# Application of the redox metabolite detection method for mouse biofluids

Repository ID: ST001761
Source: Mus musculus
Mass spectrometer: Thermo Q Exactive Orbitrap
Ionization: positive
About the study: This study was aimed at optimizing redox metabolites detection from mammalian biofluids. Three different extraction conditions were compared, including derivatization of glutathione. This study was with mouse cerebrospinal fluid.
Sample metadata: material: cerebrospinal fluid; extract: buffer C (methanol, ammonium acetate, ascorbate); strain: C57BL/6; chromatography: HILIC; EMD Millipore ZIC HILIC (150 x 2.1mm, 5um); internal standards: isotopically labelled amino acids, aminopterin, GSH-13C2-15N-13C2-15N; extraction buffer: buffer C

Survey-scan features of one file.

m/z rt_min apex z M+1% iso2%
205.097 6.43 3.2e5 1 16 -
158.068 6.43 1.5e5 - - -
276.071 6.43 1.3e5 - - -
167.081 6.45 2.4e5 - - -
138.055 6.45 1.6e5 - - -
102.055 6.48 5.4e5 1 7 -
190.107 6.48 2.9e5 1 15 -
256.092 6.50 8.2e5 1 11 -
170.970 6.50 5.2e5 - - -
329.061 6.50 1.7e5 - - -
318.950 6.50 1.4e5 - - -
139.050 6.53 5.2e5 1 11 -
204.087 6.53 1.4e5 - - -
236.998 6.58 1.4e5 - - -
141.066 6.60 1.4e5 - - -
159.076 6.60 1.3e5 - - -
415.098 6.63 1.6e5 - - -
232.081 6.68 1.4e5 - - -
185.165 6.70 2.0e5 1 17 -
433.108 6.70 1.9e5 1 20 -
224.112 6.70 1.5e5 - - -
214.071 6.70 1.4e5 - - -
229.154 6.73 3.8e5 1 12 -
157.061 6.80 4.5e5 1 6 -
451.006 6.80 3.2e5 1 12 -
174.998 6.83 6.1e5 1 6 -
387.103 6.83 3.9e5 - - -
303.082 6.88 2.1e5 1 12 -
202.118 6.88 1.2e5 - - -
217.082 6.90 1.1e6 1 9 -
199.071 6.93 1.8e5 - - -
170.092 7.06 5.6e5 1 7 -
118.086 7.06 4.5e5 1 5 -
77.091 7.06 1.8e5 - - -
456.162 7.06 1.3e5 - - -
243.170 7.06 1.2e5 - - -
120.065 7.08 5.6e6 1 5 1
124.100 7.08 7.7e5 - - -
84.044 7.08 1.3e5 - - -
291.082 7.11 1.8e5 - - -
128.953 7.11 1.4e5 - - -
122.084 7.18 7.1e5 - - -
279.058 7.18 2.0e5 1 13 -
252.009 7.36 2.2e5 - - -
327.103 7.36 1.3e5 - - -
162.040 7.36 1.2e5 - - -
225.071 7.38 1.5e6 1 8 2
144.029 7.38 3.9e5 1 7 -
263.076 7.38 3.3e5 1 14 -
118.123 7.38 1.5e5 - - -
122.084 7.41 6.3e6 - - -
230.027 7.41 2.4e6 1 7 1
190.034 7.41 1.3e6 1 9 -
208.045 7.41 9.7e5 1 7 -
253.103 7.41 6.2e5 - - -
116.071 7.41 2.8e5 1 7 10
114.091 7.43 5.1e5 - - -
217.082 7.43 4.8e5 1 11 -
246.001 7.43 2.7e5 1 9 -
121.081 7.43 2.3e5 - - -
75.076 7.46 2.0e5 - - -
136.076 7.51 2.3e5 1 12 -
192.108 7.53 3.0e6 - - -
182.081 7.53 1.2e6 1 9 -
174.085 7.53 6.0e5 - - -
145.099 7.53 5.5e5 - - -
165.055 7.53 2.9e5 1 11 -
130.067 7.53 1.7e5 - - -
114.091 7.56 5.5e5 - - -
189.123 7.56 1.4e5 - - -
191.105 7.58 1.6e5 - - -
201.050 7.58 1.2e5 - - -
236.014 7.63 1.2e6 1 8 -
449.038 7.63 2.1e5 1 15 -
156.029 7.63 2.1e5 - - -
230.113 7.63 1.4e5 - - -
274.103 7.66 1.5e6 1 10 -
256.092 7.66 1.3e6 1 12 -
277.102 7.68 1.4e5 - - -
189.087 7.71 1.9e5 - - -
122.081 7.73 5.0e5 1 6 -
329.061 7.73 3.8e5 1 12 -
351.043 7.73 1.8e5 - - -
276.071 7.81 1.3e5 - - -
278.086 7.83 4.5e5 - - -
318.079 7.83 2.6e5 - - -
74.096 7.93 3.1e6 - - -
130.159 7.93 9.1e5 1 9 -
209.003 7.93 5.9e5 1 7 -
395.017 7.93 1.8e5 1 12 -
284.196 7.93 1.3e5 - - -
162.112 7.96 3.8e6 1 8 -
203.066 7.96 1.7e6 1 8 -
160.133 7.96 6.0e5 - - -
185.056 7.96 5.8e5 1 8 -
249.108 7.96 4.6e5 1 13 -
225.048 7.96 3.7e5 - - -
237.108 7.96 2.3e5 - - -
167.045 7.96 1.8e5 - - -
175.108 8.06 6.9e5 1 7 -
155.045 8.06 4.5e5 1 7 -
218.113 8.06 1.8e5 - - -
247.092 8.08 3.3e5 1 10 -
172.067 8.08 2.8e5 - - -
166.053 8.08 2.4e5 - - -
173.056 8.08 2.2e5 - - -
195.037 8.08 1.5e5 - - -
181.008 8.08 1.4e5 - - -
194.084 8.08 1.3e5 - - -
212.095 8.11 2.3e6 1 6 5
232.081 8.11 1.5e5 - - -
202.034 8.13 2.2e6 1 8 1
130.159 8.18 8.2e5 - - -
114.091 8.18 5.4e5 - - -
74.096 8.21 3.1e6 - - -
192.050 8.29 7.0e6 1 6 1
257.076 8.29 3.0e5 1 12 -
319.076 8.29 1.8e5 1 17 -
250.092 8.31 7.2e5 1 10 -
236.014 8.36 9.1e5 - - -
205.068 8.36 4.2e5 1 7 -
449.038 8.36 2.2e5 - - -
319.124 8.51 1.2e5 - - -
263.073 8.56 3.2e5 - - -
203.066 8.59 2.4e6 1 7 -
225.048 8.59 1.7e6 1 8 -
185.055 8.59 3.7e5 - - -
219.097 8.59 2.1e5 - - -
114.091 8.64 5.4e5 - - -
214.032 8.66 6.4e5 - - -
310.112 8.66 5.4e5 1 13 -
187.069 8.66 3.6e5 - - -
274.091 8.66 2.0e5 - - -
292.102 8.66 2.0e5 1 13 -
156.077 8.69 3.9e6 - - -
332.094 8.69 5.2e5 1 14 -
118.079 8.69 4.5e5 - - -
255.058 8.69 1.3e5 - - -
166.090 8.69 1.2e5 - - -
125.076 8.71 7.0e5 - - -
307.025 8.71 3.6e5 - - -
441.187 8.71 3.5e5 1 14 -
441.203 8.71 1.5e5 1 22 -
463.144 8.74 2.2e5 1 29 -
302.070 8.74 1.3e5 - - -
123.040 8.74 1.3e5 - - -
441.162 8.76 4.6e7 1 21 3
120.065 8.76 1.8e6 - - -
345.056 8.76 7.9e5 1 18 -
367.037 8.76 4.1e5 1 14 -
194.117 8.76 3.4e5 - - -
294.108 8.76 3.0e5 - - -
175.072 8.76 2.4e5 1 11 -
74.060 8.76 1.5e5 - - -
389.019 8.76 1.5e5 - - -
572.232 8.79 1.6e5 - - -
312.120 8.79 1.4e5 - - -
164.084 8.81 3.9e5 - - -
391.101 8.81 2.0e5 - - -
165.088 8.84 1.1e7 - - -
156.077 8.84 7.1e6 1 6 1
118.079 8.84 1.3e6 - - -
135.101 8.84 6.0e5 - - -
110.071 8.84 3.3e5 - - -
213.048 8.84 3.1e5 - - -
164.091 8.84 2.0e5 1 13 -
221.003 8.86 4.3e5 - - -
219.995 8.89 5.0e5 - - -
132.077 8.91 3.7e7 1 4 -
104.070 8.91 3.5e5 - - -
133.074 8.91 3.4e5 - - -
302.994 8.91 2.7e5 - - -
203.052 8.94 3.3e6 1 6 -
232.042 8.94 2.1e6 1 8 -
387.070 8.94 1.2e6 1 14 -
430.108 8.94 1.2e6 1 18 4
382.114 8.94 3.3e5 1 18 -
234.076 8.94 3.1e5 - - -
386.073 8.94 2.8e5 - - -
244.079 8.94 2.8e5 - - -
513.146 8.94 2.8e5 1 24 -
114.066 8.94 2.4e5 - - -
566.041 8.96 2.2e5 - - -
180.086 8.99 3.5e5 - - -
461.016 8.99 2.6e5 1 21 -
230.095 8.99 1.5e5 - - -
383.038 9.01 8.4e6 1 14 3
258.109 9.01 2.8e6 1 9 -
90.055 9.01 1.6e6 1 3 -
192.050 9.01 1.6e6 - - -
148.060 9.01 1.5e6 1 5 -
129.018 9.01 1.0e6 - - -
94.062 9.01 4.7e5 - - -
162.076 9.01 3.5e5 - - -
144.982 9.01 2.9e5 - - -
257.076 9.01 2.5e5 - - -
173.055 9.01 2.2e5 - - -
568.053 9.01 1.7e5 - - -
166.071 9.01 1.4e5 - - -
433.108 9.01 1.4e5 - - -
